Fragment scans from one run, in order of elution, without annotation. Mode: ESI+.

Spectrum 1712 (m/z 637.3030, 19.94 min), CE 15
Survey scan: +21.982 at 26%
TALL:
542.7032 459.8011 432.2109 386.8116 384.1954 322.0337
MEDIUM:
576.6561 535.8188 521.7399 476.7068 443.7969 394.7658 318.2369 238.8821

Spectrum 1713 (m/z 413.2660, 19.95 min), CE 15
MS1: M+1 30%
TALL:
413.2619 373.6612 355.7965 352.8071 331.8155 328.9685 284.8721 283.8172 281.8040 260.7637 231.8200 207.8193 189.0167 168.2065

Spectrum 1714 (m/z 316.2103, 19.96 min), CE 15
TALL:
258.9026 232.8309 193.8445 192.8699 146.9413 131.0439
MEDIUM:
254.8721 252.8282 234.8459 223.8260 213.8326 208.8319 153.9142 112.9254

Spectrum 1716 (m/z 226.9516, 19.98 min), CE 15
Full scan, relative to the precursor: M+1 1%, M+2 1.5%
TALL:
202.0810 167.9147 164.9964 149.9070 149.0779 135.8633
MEDIUM:
216.0585 198.8322 156.8920

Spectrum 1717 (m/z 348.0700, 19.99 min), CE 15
TALL:
309.7958 136.0621
MEDIUM:
316.7897 301.2085 266.8371 265.8339 249.8333 227.8782 225.8714 222.8427 204.8367 196.8729 153.0438 144.9338

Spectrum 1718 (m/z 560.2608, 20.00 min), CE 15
TALL:
560.2574
MEDIUM:
545.9304 500.2282 439.7603 382.7863 362.8004 326.9250 119.0337
SHORT:
514.0929 477.7856 424.7874 406.7710 350.7709 279.8399

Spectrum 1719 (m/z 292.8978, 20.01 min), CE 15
TALL:
227.8885 216.8578 210.8759 116.9326
MEDIUM:
258.8874 255.8850 232.8317 209.8749 204.0993 200.8405 192.8700 186.8425 173.8676 147.0910

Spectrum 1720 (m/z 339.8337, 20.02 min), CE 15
TALL:
301.8652 287.2285 282.9241 252.8539 242.8609 241.8640 233.8531 230.1867 213.1557 209.8358 207.8792 196.8323 188.8374 139.8903

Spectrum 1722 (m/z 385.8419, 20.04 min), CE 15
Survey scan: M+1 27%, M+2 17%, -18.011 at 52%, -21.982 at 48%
TALL:
264.7980 212.8627 171.8829
MEDIUM:
327.8047 310.9393 291.0843 278.8510 234.9447 224.8269 220.9780 212.0881 184.8879 128.1380 118.9193

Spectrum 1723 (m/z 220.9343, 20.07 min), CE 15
TALL:
175.9642 165.1282

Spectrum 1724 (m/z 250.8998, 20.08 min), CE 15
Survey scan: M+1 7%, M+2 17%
TALL:
158.0443
MEDIUM:
214.9425 200.8899 166.9137 138.9166

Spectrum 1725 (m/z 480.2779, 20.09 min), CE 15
TALL:
391.0659 347.8086 225.1629 189.1618 152.0903 119.0475 108.0128
MEDIUM:
472.7350 441.8214 371.8000 371.7495 295.8440 228.1501 159.0620

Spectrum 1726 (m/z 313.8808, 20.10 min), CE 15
TALL:
212.8354 204.8312 189.8472
MEDIUM:
276.8254 233.8589 217.8686 212.8846 212.8681 211.8700 206.8660 194.9117 188.8342 186.8346 135.0013

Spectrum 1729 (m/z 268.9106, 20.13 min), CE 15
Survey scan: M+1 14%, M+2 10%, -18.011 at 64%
TALL:
230.8937 230.8729 228.8989 209.8790 167.9622
MEDIUM:
205.8656 192.8717 174.8786 166.9122 135.0013 133.9014 130.9098 123.8918 100.9698

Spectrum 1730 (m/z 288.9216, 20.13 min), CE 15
TALL:
214.8499 212.8645 120.9529
MEDIUM:
259.0866 248.8359 247.8900 223.1486 215.0779 213.8742 212.8749 210.8707 192.8842 172.8602 134.0583

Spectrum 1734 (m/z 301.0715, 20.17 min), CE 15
TALL:
210.8853 156.8958 130.9132 101.8858
MEDIUM:
278.8686 259.9118 250.9017 240.8826 217.8591 212.8804 173.0999 131.0914 129.8781 128.8962

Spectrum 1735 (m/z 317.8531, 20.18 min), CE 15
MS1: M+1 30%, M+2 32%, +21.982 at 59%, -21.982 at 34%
TALL:
274.8963 258.8440 254.8757 251.8491 238.8720 228.8457 200.9175 196.8463 171.1176 170.8672 165.0717 164.0542 157.9579 157.8987

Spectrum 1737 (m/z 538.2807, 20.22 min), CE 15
TALL:
505.1703 502.2545 486.1644 484.2464 465.9828 412.2770 395.2648 340.3191 273.8009 163.0707 149.9989 148.1380 148.0059 139.9945

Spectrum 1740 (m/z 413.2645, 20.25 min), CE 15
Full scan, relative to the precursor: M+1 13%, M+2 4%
TALL:
360.9616 355.8093 355.7978 335.7637 332.0303 309.8021 283.8680 214.9187 189.9330 148.9833 144.9285
MEDIUM:
306.7757 304.7631 221.8188

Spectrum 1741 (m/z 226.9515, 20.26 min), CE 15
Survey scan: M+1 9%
TALL:
217.9151 212.0855 156.8923 153.8491 135.0885

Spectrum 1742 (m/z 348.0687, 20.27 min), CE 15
TALL:
266.8381 249.8301 204.8305 136.0629
MEDIUM:
313.8362 288.8501 283.8438 267.8481 266.8513 248.2529 222.8400 204.8393 187.0814 136.0670

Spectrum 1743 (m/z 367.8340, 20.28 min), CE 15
TALL:
351.7883 285.8818 250.1764 205.8328 203.8088
MEDIUM:
333.8167 277.8246 277.8080 265.8404 232.8104 219.1221 199.9368 159.1162 159.0240

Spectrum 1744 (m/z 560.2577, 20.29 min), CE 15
TALL:
560.2594
SHORT:
542.2665 542.2377 438.6871 419.7617 380.7981 357.8124 338.8751 338.7947 328.7673 315.8800 303.0549 298.0985 261.1840

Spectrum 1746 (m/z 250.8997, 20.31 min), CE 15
TALL:
241.2299 232.9439 190.8770 187.8310 172.8813 169.2170 150.9169 148.9078 138.9131
MEDIUM:
193.9215 137.9539 133.9009

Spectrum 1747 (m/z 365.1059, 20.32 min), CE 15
TALL:
346.0540 289.8353 248.8246 246.8413 244.8228 119.8475
MEDIUM:
332.7754 290.9198 256.8296 249.8277 237.8798 231.9908 197.8174 144.9332

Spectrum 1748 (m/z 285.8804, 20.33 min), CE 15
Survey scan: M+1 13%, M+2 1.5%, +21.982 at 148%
TALL:
209.8746
MEDIUM:
250.8995 250.8924 249.9368 248.8254 227.8947 212.8825 212.8701 210.8834 207.8790 193.8709 192.8762 190.8262 134.9430

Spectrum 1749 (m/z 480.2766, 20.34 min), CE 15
TALL:
418.9924 394.7393 366.9107 347.8116 324.8402 287.8577 260.8548 254.8231 215.1479 208.9165 159.0818 121.0984
MEDIUM:
354.7762 135.1157

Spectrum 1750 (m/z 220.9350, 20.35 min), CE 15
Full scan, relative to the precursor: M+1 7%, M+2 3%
TALL:
133.9129 132.9067
MEDIUM:
189.0536 172.9134

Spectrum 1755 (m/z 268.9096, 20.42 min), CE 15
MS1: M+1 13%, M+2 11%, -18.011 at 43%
TALL:
233.8655 212.8749 210.8792 209.8564 196.9168 192.8743 181.0981 171.8617 135.0090
MEDIUM:
227.8941 211.8843 207.8743 167.9168 121.0626

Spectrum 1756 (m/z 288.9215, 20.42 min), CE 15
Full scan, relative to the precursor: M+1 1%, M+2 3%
TALL:
270.9047 252.9011 241.1110 232.8382 231.8622 229.8750 214.8810 213.2429 172.9378 150.8926 139.9002 136.9073 134.9415 128.8738

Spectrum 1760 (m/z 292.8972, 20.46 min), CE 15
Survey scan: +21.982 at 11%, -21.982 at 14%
TALL:
237.8793 227.8871 209.8717 189.8636 188.8819 180.9007 180.8801 139.9079
MEDIUM:
250.8319 206.9006 192.8691 192.8543 144.9258 132.9068

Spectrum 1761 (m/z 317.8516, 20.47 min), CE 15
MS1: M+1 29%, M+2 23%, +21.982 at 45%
TALL:
279.2131 270.8463 253.7374 249.8343 236.8864 231.8322 194.8736 193.8374 192.8347 192.8274 190.9425 175.8345 150.9605 140.9879

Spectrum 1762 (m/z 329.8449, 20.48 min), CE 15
TALL:
311.3633 249.8313 129.0007
MEDIUM:
300.1877 286.8785 250.8159 240.8385 199.8326 150.9156 149.9643 145.1052 140.9164 132.9067 125.8695

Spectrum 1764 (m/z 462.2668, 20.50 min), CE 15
TALL:
399.8012 380.2910 378.8201 374.8153 342.8173 337.2503 312.8044 308.8615 228.8459 214.8789 213.8980 183.0410 170.1087 162.0805

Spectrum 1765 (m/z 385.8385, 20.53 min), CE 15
TALL:
273.8662 256.8486 175.0179 141.9628
MEDIUM:
350.3362 331.7717 286.7897 273.0942 252.8338 241.0659 212.8716 192.8951 183.1055 151.1151

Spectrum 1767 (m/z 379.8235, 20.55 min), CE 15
TALL:
332.8249 331.8393 311.8416 289.8204 253.8368 246.8521 230.8511 227.8816 227.8140 214.9829 214.0084 190.9002 189.0176 163.0871

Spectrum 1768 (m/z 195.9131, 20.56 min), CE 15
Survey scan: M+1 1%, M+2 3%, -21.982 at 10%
TALL:
133.4662

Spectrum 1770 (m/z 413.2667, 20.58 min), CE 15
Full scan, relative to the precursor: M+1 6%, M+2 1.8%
TALL:
328.8085 272.8128 267.8058 266.8035 265.8093 263.8150 263.7888 236.8395 225.9114 203.8653 181.9560 181.9020 105.0250
MEDIUM:
302.8417

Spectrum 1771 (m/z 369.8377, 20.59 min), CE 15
TALL:
336.8346 334.0005 299.9960 287.8527 282.8101 271.7869 264.8022 261.8521 251.8672 249.8364 215.8732 139.0355 120.0464 119.0356

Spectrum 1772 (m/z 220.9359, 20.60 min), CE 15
TALL:
207.1362 188.8584 187.2042 139.9054 134.8916 111.8897

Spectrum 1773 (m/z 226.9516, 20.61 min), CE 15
TALL:
211.6905 150.9170 138.3818 112.9016 100.7831

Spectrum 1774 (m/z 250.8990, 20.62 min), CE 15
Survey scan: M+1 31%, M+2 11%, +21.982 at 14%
TALL:
133.9041 132.9051
MEDIUM:
194.9578 182.9329 182.9052 176.9021 172.1122 167.9198 152.9160 134.9213

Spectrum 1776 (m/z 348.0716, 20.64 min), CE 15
TALL:
136.0626
MEDIUM:
328.0983 311.8344 310.8197 309.8022 288.1364 251.0816 248.8280 222.8420 204.8305 194.0383 192.8681 152.9022 125.0731

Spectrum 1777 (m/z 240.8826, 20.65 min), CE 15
TALL:
191.9359 180.9035 174.1031 160.8837 150.9143 142.0249 140.9630 134.9022 132.1360

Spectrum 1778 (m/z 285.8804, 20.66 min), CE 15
TALL:
209.8740
MEDIUM:
252.9009 250.9022 228.8691 227.8837 220.8788 220.8435 212.8702 210.8844 210.8707 192.8697 184.8656 132.9043 130.8740

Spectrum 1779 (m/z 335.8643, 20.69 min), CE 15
TALL:
331.1972 279.0942 278.8317 224.9096 200.8309 178.9101 133.9815 131.9063
MEDIUM:
280.8069 275.8386 209.8691 185.0340 180.8933 109.1047

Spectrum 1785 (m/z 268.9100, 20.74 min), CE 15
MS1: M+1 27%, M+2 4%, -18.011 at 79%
TALL:
210.8823 209.8710 172.2154 171.8542
MEDIUM:
209.0145 206.9023 205.8945 199.1088 176.8873 140.9620 138.9640 136.0614 122.9465 105.9557

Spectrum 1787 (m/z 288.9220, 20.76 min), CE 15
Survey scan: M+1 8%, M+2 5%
TALL:
207.8352 196.8738 195.8510 156.9189 143.9516 139.8652 132.9042 121.1552 110.8407
MEDIUM:
255.2636 232.8278 212.8744 200.8852 153.9010

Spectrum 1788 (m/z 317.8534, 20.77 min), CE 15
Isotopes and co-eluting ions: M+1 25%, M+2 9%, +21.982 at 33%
TALL:
301.2411 284.8767 267.8371 256.8787 213.8745 182.2317 179.0886 147.1179
MEDIUM:
260.8951 236.8806 226.8586 216.8318 184.8432 114.8970

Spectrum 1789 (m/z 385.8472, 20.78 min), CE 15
TALL:
339.8239 327.7932 323.8268 305.7727 305.7626 300.8179 286.8215 286.3235 277.8358 255.8394 251.8443 247.8380 215.9182 205.8357

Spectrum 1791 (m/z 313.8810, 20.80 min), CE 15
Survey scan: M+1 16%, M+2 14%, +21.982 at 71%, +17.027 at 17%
TALL:
233.8297 231.8810 228.8915 211.8879 211.8706 194.8802 189.8742 189.8327 182.9228 175.8858 134.0950
MEDIUM:
207.9196 194.9101 187.8314

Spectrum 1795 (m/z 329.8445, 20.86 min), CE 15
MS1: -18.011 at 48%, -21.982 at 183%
TALL:
288.8465 287.8528 271.8445 269.8374 238.9796 140.9204 136.0648
MEDIUM:
289.8503 279.8633 242.8538 236.8851 227.8979 218.8763 134.9987

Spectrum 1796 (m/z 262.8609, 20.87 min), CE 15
TALL:
148.9180 132.8917
MEDIUM:
211.8700 210.8771 197.8579 172.8889 169.1654 144.8663

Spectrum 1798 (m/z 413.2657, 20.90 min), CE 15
TALL:
413.2616 406.8856 301.1412 281.8044 277.8409 267.7986 260.7921 248.8240 215.0454
MEDIUM:
372.7614 328.8442 328.2024 306.7617 249.8136

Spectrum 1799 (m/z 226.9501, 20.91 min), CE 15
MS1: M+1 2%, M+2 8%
TALL:
167.9176 140.9152
MEDIUM:
184.7813 167.9118 155.8907 150.9109 133.9048 132.9067

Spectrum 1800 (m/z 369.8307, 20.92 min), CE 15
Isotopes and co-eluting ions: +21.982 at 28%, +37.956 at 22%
TALL:
328.8144 323.8512 311.8146 299.8105 287.8439 272.7964 272.7858 266.9977 224.8291 202.9179 202.8149 176.0578 144.9327 124.8980

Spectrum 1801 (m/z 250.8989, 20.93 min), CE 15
TALL:
205.1178 194.9118 172.8642 158.9123 151.9228
MEDIUM:
186.8663 149.9085 147.9132 134.9644 132.9077

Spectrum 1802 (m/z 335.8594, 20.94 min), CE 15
TALL:
274.8363 273.8607 234.8384 233.8647 222.8415 213.8438 207.8795 140.9594 132.9028
MEDIUM:
276.8581 208.8476 204.8369 197.8268 186.8334

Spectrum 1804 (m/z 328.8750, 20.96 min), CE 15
TALL:
287.8415 269.8347 249.8306 186.9268 142.9625
MEDIUM:
274.9956 256.0072 252.8360 249.8522 217.8366 183.1209 158.9284 155.8790 148.0557

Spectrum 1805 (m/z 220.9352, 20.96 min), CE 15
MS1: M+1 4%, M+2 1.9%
TALL:
209.0345 191.0012 172.9216 149.9064 142.9173 132.9052
MEDIUM:
204.0544 180.9601 148.9046 140.0496 135.0164 133.9141 133.9018 120.1451

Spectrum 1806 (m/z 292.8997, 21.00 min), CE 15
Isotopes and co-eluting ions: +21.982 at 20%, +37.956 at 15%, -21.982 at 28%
TALL:
270.8544 262.1071 227.8813 161.0463 159.1149 152.9048 152.0574 139.9593
MEDIUM:
228.8921 183.8444 183.1150 157.1418 151.1264 105.0674

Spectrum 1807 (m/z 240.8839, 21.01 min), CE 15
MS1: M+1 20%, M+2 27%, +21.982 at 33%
TALL:
160.9174 132.9027

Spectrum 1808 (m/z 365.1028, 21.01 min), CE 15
TALL:
314.0763 312.7962 311.0833 300.8393 289.8376 289.7916 284.7957 277.8079 235.8751 222.8453 220.8482 214.8285 208.8389 122.9891

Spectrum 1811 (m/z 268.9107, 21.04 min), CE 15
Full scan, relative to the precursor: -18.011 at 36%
TALL:
236.8620 210.8833 209.8749 192.8852 129.8794
MEDIUM:
228.8961 212.8796 209.8699 206.9040 205.8641 197.8082 192.8695 180.9212 171.8577

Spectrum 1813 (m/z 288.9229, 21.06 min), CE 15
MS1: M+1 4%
TALL:
228.8860 213.8677 212.8713 212.8653 210.8739 210.8679 172.8642 134.8950
MEDIUM:
233.8327 224.9138 186.8723 170.8695 132.9092 114.8781

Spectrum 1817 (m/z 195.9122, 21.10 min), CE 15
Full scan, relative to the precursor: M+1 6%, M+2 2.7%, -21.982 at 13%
TALL:
108.8828
MEDIUM:
156.9761 156.0627 151.8633 138.9664 133.9136

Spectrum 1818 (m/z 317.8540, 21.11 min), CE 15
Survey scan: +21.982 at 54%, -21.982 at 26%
TALL:
315.1268 278.8543 264.8131 256.1169 232.8272 229.8620 227.8848 226.8994 220.8747 215.8234 210.8819 174.8786 122.9637 105.0711

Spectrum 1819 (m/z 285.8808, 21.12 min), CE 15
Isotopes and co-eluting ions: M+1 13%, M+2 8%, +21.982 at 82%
TALL:
209.8743
MEDIUM:
250.9025 245.8947 229.8860 227.8854 227.8775 210.8799 210.8741 209.8693
SHORT:
250.8967 240.8690 226.8989 192.8679 116.9319

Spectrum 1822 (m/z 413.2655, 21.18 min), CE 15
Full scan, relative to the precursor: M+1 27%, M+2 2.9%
TALL:
374.8174 355.8031 352.8107 345.8222 306.7663 292.0767 282.8091 265.8100 204.8362 199.8380
MEDIUM:
326.3876 322.1920 311.8517 308.7910

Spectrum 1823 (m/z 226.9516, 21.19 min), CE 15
TALL:
168.9176 148.9100 145.9328 141.0529

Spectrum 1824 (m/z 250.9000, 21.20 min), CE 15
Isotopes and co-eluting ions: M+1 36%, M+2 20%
TALL:
231.9043 131.9360 116.9322
MEDIUM:
210.9306 149.9073 133.9130 132.9055 116.0618

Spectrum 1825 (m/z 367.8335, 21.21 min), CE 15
TALL:
333.7896 326.9509 312.8047 308.8511 289.8548 289.8395 288.8566 171.0582
MEDIUM:
277.8098 271.7759 245.8056 235.7793 216.0306 206.8476

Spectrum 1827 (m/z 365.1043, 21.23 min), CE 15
TALL:
293.8465 129.9266
MEDIUM:
361.7546 318.9716 311.8262 300.8386 261.7386 259.2378 231.8376 201.8542 200.8743 192.9651 186.8066 180.8948

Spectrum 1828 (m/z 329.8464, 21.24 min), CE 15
TALL:
289.8468 287.8523 246.8826 225.8471 218.8375
MEDIUM:
302.9330 270.8365 269.8459 267.8379 251.8663 222.9062 202.9311 200.8835 135.0012

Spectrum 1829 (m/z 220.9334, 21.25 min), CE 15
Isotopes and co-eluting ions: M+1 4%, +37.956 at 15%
TALL:
164.0844 132.9065 111.8925
MEDIUM:
133.9136

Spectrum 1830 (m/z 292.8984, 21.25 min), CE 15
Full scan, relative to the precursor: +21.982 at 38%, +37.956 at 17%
TALL:
209.8739 208.9020
MEDIUM:
248.8868 232.8294 228.8920 216.8601 209.0908 196.8707 192.9855 192.8679 169.8629 150.9142 141.9116 125.8918

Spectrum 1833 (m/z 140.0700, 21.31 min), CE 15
TALL:
104.0944

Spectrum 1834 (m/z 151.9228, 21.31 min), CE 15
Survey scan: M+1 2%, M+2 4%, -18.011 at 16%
TALL:
142.8541

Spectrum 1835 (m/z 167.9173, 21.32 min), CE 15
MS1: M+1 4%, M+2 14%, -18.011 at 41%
TALL:
116.3389

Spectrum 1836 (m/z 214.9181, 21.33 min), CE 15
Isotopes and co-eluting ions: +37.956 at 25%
TALL:
196.9111 141.0688

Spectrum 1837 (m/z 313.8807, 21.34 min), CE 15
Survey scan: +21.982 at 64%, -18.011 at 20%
TALL:
295.2602 270.7877 262.9912 256.8742 252.7876 234.8457 226.9325 223.8530 200.8864 191.8484 190.8428 189.8410 188.8462 142.9566

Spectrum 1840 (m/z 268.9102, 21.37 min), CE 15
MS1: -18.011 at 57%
TALL:
228.8928 210.8739 209.8697 192.8747 171.8552 136.1499
MEDIUM:
233.8601 210.8801 206.9002 205.8665 198.8808 192.8654 168.0930 120.0780

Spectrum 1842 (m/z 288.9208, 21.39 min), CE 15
TALL:
267.1153 232.9039 232.8314 226.8860 213.8744 211.8694 199.1410 192.8763 170.8657 158.9270 131.0558 128.0613 125.8680
MEDIUM:
210.1002

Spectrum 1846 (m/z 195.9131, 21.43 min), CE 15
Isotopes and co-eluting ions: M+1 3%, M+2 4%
TALL:
178.9101 166.9236 154.9787 148.9073 138.9660 138.9479
MEDIUM:
185.9915 179.9124 175.8047 136.9290 120.9538

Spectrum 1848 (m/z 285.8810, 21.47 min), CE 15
TALL:
250.8996 227.8839 209.8723
MEDIUM:
245.8951 227.8086 211.8783 210.8701 210.2243 209.9134 207.8791 201.0653 192.8698 174.8960 164.9462

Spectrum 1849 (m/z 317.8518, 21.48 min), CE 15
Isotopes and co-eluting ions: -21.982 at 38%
TALL:
273.8192 269.8412 258.9390 234.9655 190.8250 175.8279 171.8601 136.0852 136.0612 112.9074
MEDIUM:
284.8744 266.8623 258.8419 132.9018

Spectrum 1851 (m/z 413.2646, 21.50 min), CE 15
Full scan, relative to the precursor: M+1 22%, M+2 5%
TALL:
397.8571 371.7700 350.7700 304.7583 299.7690 299.1781 283.7517 262.8552 260.7635 249.8345 204.8333 161.2045 140.9164 112.0556

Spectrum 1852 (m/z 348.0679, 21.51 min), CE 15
TALL:
249.8353 222.8430 136.0602
MEDIUM:
293.8208 267.8430 266.8306 242.0467 218.8226 207.8303 204.8369 204.8277 174.8781 136.0646 116.9340

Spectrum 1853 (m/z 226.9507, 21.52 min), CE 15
TALL:
210.0306 190.9365 187.8798 183.1038 180.9185 149.9065 118.9230
MEDIUM:
185.0930 167.0729 148.9117 140.8985 133.0934 126.9027 117.0709

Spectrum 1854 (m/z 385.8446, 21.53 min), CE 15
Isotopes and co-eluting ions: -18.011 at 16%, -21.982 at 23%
TALL:
362.9864 338.7425 321.8289 295.8427 276.8282 266.8124 260.0339 256.8551 256.8469 249.8207 244.8266 204.8871 202.0377 186.9246

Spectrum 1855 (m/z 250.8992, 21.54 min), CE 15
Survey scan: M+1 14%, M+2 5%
TALL:
178.9075 149.9060 132.9027
MEDIUM:
239.9575 223.9986 204.0920 194.9132 194.8929 187.8745 187.8530 174.9191 166.9182 158.0883 133.9114

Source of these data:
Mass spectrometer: Waters SYNAPT G2-S
